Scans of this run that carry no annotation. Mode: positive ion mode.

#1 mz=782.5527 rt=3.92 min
strong (>30%): 184.0725
medium (5-30%): 748.8025
weak (<5%): 513.8441 186.0826 662.1325 700.1982 546.6440 577.6183 159.1129 300.1522

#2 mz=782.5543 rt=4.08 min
strong (>30%): 184.0733
weak (<5%): 679.8315 774.2518 773.4305 229.1284 680.8919 739.2617 314.1564 636.7818 241.1523

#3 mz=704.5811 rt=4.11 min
strong (>30%): 184.0730 644.0024
medium (5-30%): 612.1366 184.0117 283.0012 334.8261
weak (<5%): 84.0788 357.7667 185.0807 201.0964

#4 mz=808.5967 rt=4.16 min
strong (>30%): 184.0729
medium (5-30%): 783.8622 125.0004 805.5433 618.0586 729.0737 806.5511 771.0201 181.0939 623.4943

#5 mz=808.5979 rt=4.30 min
strong (>30%): 184.0724
medium (5-30%): 804.5387 560.2795 805.5448
weak (<5%): 587.8559 395.4236 806.5838 119.0449 625.5408 565.6238

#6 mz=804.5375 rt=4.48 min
strong (>30%): 184.0719
medium (5-30%): 745.4644 801.0306 621.4790
weak (<5%): 753.0115 211.1473 802.6279 524.2803 550.6091 591.4686

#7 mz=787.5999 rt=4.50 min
strong (>30%): 184.0725
medium (5-30%): 783.5744 784.5789 185.0751
weak (<5%): 785.6489 785.5714

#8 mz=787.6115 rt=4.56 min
strong (>30%): 184.0728
medium (5-30%): 783.5706 784.5769 185.0760 787.6035
weak (<5%): 785.5911 785.6542 186.0768

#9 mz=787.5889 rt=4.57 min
strong (>30%): 184.0728
medium (5-30%): 783.5709 185.0763 784.5748
weak (<5%): 186.0779

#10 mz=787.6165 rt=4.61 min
strong (>30%): 184.0729
medium (5-30%): 784.5739 783.5822 787.6080 185.0740 186.0786
weak (<5%): 124.9977 785.6717

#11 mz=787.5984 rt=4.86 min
strong (>30%): 184.0725
medium (5-30%): 783.5710 787.6024 784.5765 185.0758
weak (<5%): 785.5827 785.6472

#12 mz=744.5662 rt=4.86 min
strong (>30%): 184.0710
medium (5-30%): 603.5406 186.0776
weak (<5%): 742.5804 341.3055 470.7722 604.5328 310.3173 605.5361 677.5571

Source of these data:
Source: Homo sapiens
MS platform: maXis
Preparation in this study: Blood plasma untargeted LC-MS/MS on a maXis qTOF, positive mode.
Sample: treatment: probe drugs (omeprazole, dextromethorphan, caffeine, midazolam); material: blood plasma; time: 030 min after dosing; method: LC-MS/MS positive mode maXis; clinical group: before antibiotics
Project: INN - Drug Metabolism Blood
